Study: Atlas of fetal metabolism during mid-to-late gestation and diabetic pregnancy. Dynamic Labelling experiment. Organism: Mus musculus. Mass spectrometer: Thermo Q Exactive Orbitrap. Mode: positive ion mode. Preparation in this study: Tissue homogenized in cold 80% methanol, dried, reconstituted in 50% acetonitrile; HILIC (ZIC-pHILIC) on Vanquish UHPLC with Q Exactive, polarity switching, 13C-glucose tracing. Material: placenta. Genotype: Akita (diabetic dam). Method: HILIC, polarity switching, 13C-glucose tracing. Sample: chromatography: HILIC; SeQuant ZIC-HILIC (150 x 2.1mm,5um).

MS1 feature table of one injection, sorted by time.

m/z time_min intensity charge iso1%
440.8362 15.58 3.7e3 - -
236.0806 15.58 2.8e3 - -
202.0679 15.63 5.7e3 - -
110.0965 15.63 3.9e3 - -
133.0857 15.63 3.1e3 - -
399.1427 15.63 3.1e3 - -
171.1201 15.63 2.9e3 - -
213.1477 15.69 2.5e3 - -
357.9253 15.69 2.0e3 - -
212.1271 15.75 3.5e3 - -
303.2127 15.81 4.6e3 - -
140.0702 15.81 4.5e3 - -
198.1232 15.81 3.5e3 - -
182.1171 15.81 2.9e3 - -
212.1143 15.81 2.8e3 - -
155.1175 15.81 2.6e3 - -
332.1841 15.86 3.3e3 - -
354.2088 15.86 3.0e3 - -
145.0968 15.86 2.8e3 - -
369.0216 15.91 3.1e3 - -
393.2844 15.91 3.1e3 - -
416.8704 15.91 2.9e3 - -
129.1272 15.91 2.6e3 - -
188.0913 15.91 2.2e3 - -
177.1018 15.97 2.1e4 - -
197.1167 15.97 3.4e3 - -
356.8902 15.97 3.3e3 - -
187.0961 15.97 3.3e3 - -
174.1120 15.97 2.9e3 - -
542.8134 16.03 6.2e3 - -
225.1840 16.03 2.7e3 - -
262.1427 16.14 3.3e3 - -
461.8985 16.14 3.1e3 - -
166.0858 16.14 3.0e3 - -
200.1276 16.14 2.7e3 - -
652.8388 16.20 4.2e3 - -
154.1223 16.20 3.4e3 - -
152.1066 16.20 2.8e3 - -
191.1636 16.20 2.5e3 - -
101.1156 16.25 4.5e3 - -
199.0959 16.25 3.7e3 - -
137.0594 16.25 3.5e3 - -
149.0957 16.25 3.2e3 - -
152.0702 16.25 3.2e3 - -
268.1030 16.25 3.1e3 - -
167.1426 16.25 2.6e3 - -
215.1020 16.25 2.5e3 - -
81.0451 16.31 2.8e3 - -
83.0859 16.42 9.1e3 - -
212.1140 16.42 3.4e3 - -
258.9662 16.42 3.1e3 - -
100.1123 16.47 6.2e4 - -
188.1279 16.47 3.8e3 - -
96.0891 16.47 3.1e3 - -
241.2154 16.47 3.1e3 - -
144.6048 16.53 4.0e3 - -
454.8544 16.53 2.9e3 - -
176.0915 16.53 2.8e3 - -
129.1272 16.53 2.8e3 - -
544.8040 16.53 2.5e3 - -
104.1071 16.58 6.8e4 - -
258.1090 16.58 6.1e4 - -
114.0662 16.58 5.5e4 - -
144.1015 16.58 5.1e4 - -
126.0217 16.58 3.0e4 - -
130.0496 16.58 2.8e4 - -
146.1171 16.58 2.0e4 - -
158.1172 16.58 1.9e4 - -
147.0760 16.58 1.5e4 - -
148.0600 16.58 1.1e4 - -
162.0757 16.58 8.3e3 - -
198.1232 16.58 3.2e3 - -
243.9356 16.58 2.6e3 - -
124.0868 16.58 2.4e3 - -
212.1081 16.69 9.4e3 - -
140.0701 16.69 5.1e3 - -
133.0856 16.69 3.5e3 - -
159.0761 16.69 2.9e3 - -
142.0052 16.74 2.5e3 - -
255.0966 16.80 9.9e3 - -
454.8132 16.80 3.3e3 - -
663.9646 16.80 3.3e3 - -
314.1780 16.80 2.7e3 - -
461.8983 16.86 3.3e3 - -
151.0499 16.86 3.2e3 - -
136.1118 16.86 3.2e3 - -
271.2257 16.86 2.9e3 - -
377.9328 16.86 2.5e3 - -
156.1097 16.86 2.5e3 - -
139.1226 16.86 2.5e3 - -
212.0807 16.91 1.0e4 - -
131.0813 16.91 3.3e3 - -
369.0218 16.91 2.9e3 - -
138.0910 16.97 4.0e3 - -
87.0444 17.02 3.5e3 - -
172.1691 17.02 3.3e3 - -
177.1270 17.02 3.1e3 - -
275.9225 17.02 2.6e3 - -
366.8716 17.08 3.0e3 - -
329.9540 17.13 3.1e3 - -
299.2569 17.19 3.1e3 - -
294.9173 17.19 2.9e3 - -
112.1085 17.24 6.0e3 - -
123.0915 17.24 3.1e3 - -
298.9217 17.24 2.5e3 - -
240.1698 17.30 3.9e3 - -
352.9361 17.30 3.9e3 - -
236.0806 17.30 3.3e3 - -
85.0651 17.30 3.1e3 - -
303.9018 17.30 2.9e3 - -
132.1017 17.30 2.9e3 - -
454.8543 17.30 2.9e3 - -
268.1030 17.30 2.7e3 - -
212.1274 17.36 3.5e3 - -
150.0910 17.36 2.6e3 - -
96.0891 17.36 2.6e3 - -
207.1738 17.36 2.5e3 - -
249.1841 17.41 2.8e3 - -
274.9307 17.41 2.7e3 - -
240.9176 17.41 2.7e3 - -
199.1323 17.41 2.6e3 - -
253.1788 17.46 4.8e3 - -
376.9359 17.46 3.8e3 - -
439.8390 17.52 4.7e3 - -
154.1222 17.52 3.4e3 - -
251.1998 17.52 2.6e3 - -
440.8361 17.57 3.8e3 - -
194.1365 17.57 3.2e3 - -
213.1477 17.57 2.7e3 - -
264.1583 17.63 3.1e3 - -
119.0854 17.68 6.8e3 - -
634.8285 17.68 4.2e3 - -
326.8800 17.74 3.1e3 - -
152.1067 17.79 3.5e3 - -
98.9844 17.79 3.4e3 - -
375.9023 17.85 1.1e4 - -
165.1270 17.85 2.6e3 - -
434.8681 17.90 3.1e3 - -
252.1434 17.90 2.8e3 - -
212.1111 17.95 6.6e3 - -
258.9662 17.95 3.5e3 - -
332.1840 17.95 3.3e3 - -
225.1841 17.95 3.1e3 - -
461.8978 17.95 3.0e3 - -
555.8131 17.95 2.8e3 - -
158.1648 18.01 1.0e4 - -
112.1081 18.01 5.5e3 - -
209.1533 18.01 3.4e3 - -
244.9445 18.01 3.3e3 - -
418.8914 18.01 3.3e3 - -
594.8051 18.01 3.2e3 - -
102.1279 18.01 3.2e3 - -
294.9172 18.06 2.9e3 - -
140.0702 18.12 4.7e3 - -
140.1067 18.12 4.1e3 - -
198.9957 18.12 3.2e3 - -
193.0943 18.17 6.6e4 - -
394.8751 18.17 5.2e3 - -
129.1384 18.17 4.0e3 - -
172.1691 18.17 3.0e3 - -
136.0213 18.23 5.1e4 - -
212.1145 18.23 3.9e3 - -
241.2155 18.23 3.2e3 - -
193.1581 18.28 3.6e3 - -
138.0910 18.34 3.7e3 - -
157.1695 18.34 3.1e3 - -
298.9219 18.39 3.9e3 - -
105.0700 18.39 3.2e3 - -
85.0651 18.45 3.0e3 - -
169.1332 18.50 4.2e3 - -
353.9326 18.56 3.8e3 - -
418.8915 18.56 3.1e3 - -
154.1222 18.56 3.1e3 - -
404.8571 18.56 2.9e3 - -
379.8985 18.67 4.1e3 - -
774.7742 18.67 2.8e3 - -
151.0862 18.72 3.6e3 - -
212.0616 18.72 3.5e3 - -
132.0765 18.77 5.5e4 - -
144.1015 18.77 3.4e4 - -
184.0728 18.77 1.7e4 - -
198.1232 18.77 5.4e3 - -
148.0601 18.77 5.2e3 - -
147.0761 18.77 4.8e3 - -
166.0858 18.77 4.4e3 - -
388.2523 18.77 3.9e3 - -
232.0398 18.77 3.6e3 - -
147.0800 18.83 1.0e4 - -
212.0767 18.83 6.9e3 - -
223.1684 18.83 4.7e3 - -
112.1089 18.83 4.4e3 - -
212.1637 18.83 4.1e3 - -
113.0961 18.83 3.6e3 - -
195.9823 18.83 2.8e3 - -
378.8990 18.89 2.3e4 - -
375.9359 18.89 2.2e4 - -
191.0528 18.89 5.5e3 - -
198.9999 18.89 5.3e3 - -
258.9662 18.89 4.9e3 - -
477.8709 18.89 3.7e3 - -
130.0649 18.89 3.6e3 - -
555.8127 18.89 3.5e3 - -
149.1321 18.89 3.5e3 - -
279.1004 18.89 2.8e3 - -
346.9806 18.94 6.5e3 - -
115.0866 18.94 3.3e3 - -
169.0967 18.94 3.2e3 - -
255.2308 18.94 3.1e3 - -
123.0916 18.94 3.0e3 - -
96.0639 18.94 2.8e3 - -
112.1160 18.99 4.8e3 - -
314.1780 18.99 3.5e3 - -
367.9098 18.99 3.3e3 - -
258.2782 18.99 3.2e3 - -
136.0866 18.99 2.8e3 - -
212.0794 19.05 1.2e4 - -
187.0961 19.05 3.2e3 - -
151.0499 19.10 3.5e3 - -
172.1691 19.10 3.1e3 - -
200.1277 19.16 3.2e3 - -
455.9088 19.16 3.2e3 - -
674.7582 19.21 4.2e3 - -
241.2154 19.21 3.9e3 - -
391.9589 19.21 3.7e3 - -
271.2255 19.26 3.4e3 - -
338.9067 19.32 1.5e4 - -
334.9095 19.32 1.1e4 - -
312.9432 19.32 7.7e3 - -
676.7969 19.32 4.4e3 - -
120.0555 19.32 4.3e3 - -
268.1031 19.32 3.1e3 - -
165.1269 19.32 2.8e3 - -
212.1048 19.37 3.2e4 - -
257.9667 19.37 3.1e4 - -
274.9931 19.37 2.0e4 - -
221.0163 19.37 1.4e4 - -
335.9435 19.37 8.2e3 - -
556.8519 19.37 7.1e3 - -
199.9968 19.37 6.4e3 - -
166.0858 19.37 4.3e3 - -
240.1699 19.37 4.3e3 - -
152.0702 19.37 4.1e3 - -
264.1582 19.37 3.2e3 - -
251.9773 19.43 1.1e4 - -
110.1046 19.43 2.7e3 - -
250.9933 19.48 1.1e4 - -
334.9596 19.48 6.3e3 - -
275.9224 19.48 5.0e3 - -
691.7897 19.48 4.1e3 - -
308.0898 19.48 4.0e3 - -
85.0651 19.48 3.2e3 - -
144.0363 19.48 2.8e3 - -
234.9508 19.53 7.0e3 - -
317.9330 19.53 5.8e3 - -
555.8129 19.53 4.1e3 - -
258.9662 19.53 3.4e3 - -
152.1066 19.53 3.3e3 - -
373.9439 19.53 2.9e3 - -
204.1225 19.59 4.8e4 - -
104.1071 19.59 4.2e4 - -
160.1328 19.59 4.1e4 - -
293.9332 19.59 1.9e4 - -
132.0765 19.59 1.7e4 - -
258.1091 19.59 9.7e3 - -
146.1171 19.59 7.1e3 - -
161.0497 19.59 6.1e3 - -
176.0914 19.59 4.8e3 - -
99.0806 19.59 4.0e3 - -
103.0867 19.59 3.7e3 - -
215.0155 19.59 3.6e3 - -
517.8622 19.59 3.0e3 - -
235.9638 19.64 6.1e3 - -
368.8937 19.64 4.6e3 - -
293.0969 19.64 4.4e3 - -
169.1332 19.64 4.2e3 - -
316.9116 19.64 4.0e3 - -
133.0857 19.64 3.9e3 - -
532.8316 19.64 3.5e3 - -
102.1279 19.64 3.3e3 - -
352.9199 19.70 4.9e4 - -
213.0938 19.70 2.4e4 - -
431.8891 19.70 6.6e3 - -
213.1227 19.70 3.7e3 - -
276.9063 19.70 3.5e3 - -
177.1270 19.70 3.3e3 - -
199.0958 19.70 3.1e3 - -
315.0785 19.75 3.1e4 1 12
280.9825 19.75 9.5e3 - -
454.8546 19.75 6.1e3 - -
185.1532 19.75 6.0e3 - -
498.8467 19.75 4.8e3 - -
137.0594 19.75 4.3e3 - -
178.9683 19.75 3.8e3 - -
198.1232 19.75 3.2e3 - -
311.9437 19.80 4.7e4 - -
256.9828 19.80 2.4e4 - -
545.9965 19.80 7.8e3 - -
313.9821 19.80 4.8e3 - -
223.0956 19.80 3.1e3 - -
356.8904 19.86 4.5e3 - -
353.9327 19.86 3.9e3 - -
347.9646 19.86 3.6e3 - -
193.1581 19.86 2.9e3 - -
121.9660 19.86 2.8e3 - -
198.0004 19.91 9.3e4 - -
212.0838 19.91 4.0e4 - -
658.7862 19.91 4.8e3 - -
197.1166 19.91 4.7e3 - -
663.9649 19.91 4.3e3 - -
262.1428 19.91 4.0e3 - -
274.9307 19.91 3.9e3 - -
149.1321 19.91 3.8e3 - -
238.1791 19.91 3.6e3 - -
468.8525 19.97 4.1e3 - -
212.1140 20.02 5.8e3 - -
594.8053 20.02 4.1e3 - -
87.0444 20.02 3.5e3 - -
516.8574 20.02 3.1e3 - -
186.0450 20.07 5.1e3 - -
234.0887 20.07 4.6e3 - -
478.8745 20.07 3.9e3 - -
115.0866 20.07 3.7e3 - -
316.0822 20.07 3.6e3 - -
191.1635 20.07 3.2e3 - -
170.0808 20.07 2.9e3 - -
438.8824 20.13 7.1e3 - -
253.1789 20.13 3.3e3 - -
212.0861 20.18 3.5e4 - -
329.9541 20.18 4.9e3 - -
294.9173 20.18 4.6e3 - -
150.0910 20.18 3.3e3 - -
258.9661 20.18 3.2e3 - -
156.9739 20.24 7.9e3 - -
573.8183 20.24 5.1e3 - -
131.0813 20.24 4.1e3 - -
218.9357 20.24 3.2e3 - -
555.8133 20.24 3.0e3 - -
354.9169 20.29 4.9e3 - -
188.1752 20.29 4.1e3 - -
388.2523 20.29 3.5e3 - -
360.9011 20.40 4.8e3 - -
113.0961 20.40 3.9e3 - -
212.0806 20.45 1.7e4 - -
212.1046 20.51 3.8e4 - -
252.0479 20.51 1.2e4 - -
200.1277 20.51 3.7e3 - -
206.0664 20.51 3.3e3 - -
279.1003 20.51 3.3e3 - -
207.1738 20.51 3.1e3 - -
219.1737 20.56 1.6e4 - -
146.0808 20.56 4.8e3 - -
240.1699 20.56 3.7e3 - -
130.1224 20.56 3.7e3 - -
165.1270 20.56 3.4e3 - -
213.0938 20.62 2.8e4 - -
273.9591 20.62 2.3e4 - -
476.8360 20.62 5.2e3 - -
275.9224 20.62 4.9e3 - -
439.8391 20.62 4.7e3 - -
234.0885 20.62 4.7e3 - -
299.2569 20.62 4.4e3 - -
332.1840 20.62 4.3e3 - -
259.9635 20.62 4.1e3 - -
121.1051 20.62 3.8e3 - -
186.1122 20.62 3.2e3 - -
212.0798 20.67 1.6e4 - -
153.1018 20.67 5.3e3 - -
166.0858 20.67 3.3e3 - -
376.8987 20.73 8.1e3 - -
241.2156 20.73 4.2e3 - -
168.1015 20.73 3.7e3 - -
296.0505 20.73 3.3e3 - -
452.8788 20.78 2.4e4 - -
691.7914 20.78 4.2e3 - -
174.1120 20.78 4.0e3 - -
209.0593 20.78 3.9e3 - -
377.9328 20.78 3.8e3 - -
220.1322 20.78 3.6e3 - -
184.0964 20.78 3.4e3 - -
110.0965 20.78 3.4e3 - -
212.1111 20.83 9.0e3 - -
255.2307 20.83 4.4e3 - -
256.2625 20.83 3.8e3 - -
388.2525 20.83 3.0e3 - -
140.0703 20.89 6.1e3 - -
276.9401 20.89 6.1e3 - -
179.1062 20.89 4.4e3 - -
194.1364 20.89 3.7e3 - -
198.1232 20.89 3.6e3 - -
213.1227 20.89 3.3e3 - -
199.9799 20.94 1.0e4 - -
612.8161 20.94 6.0e3 - -
153.0655 20.94 5.5e3 - -
140.1067 20.94 3.9e3 - -
99.0806 20.94 3.9e3 - -
187.0962 20.94 3.7e3 - -
478.8749 20.94 3.5e3 - -
102.0132 20.99 9.8e4 - -
113.0961 20.99 4.5e3 - -
274.9308 20.99 3.9e3 - -
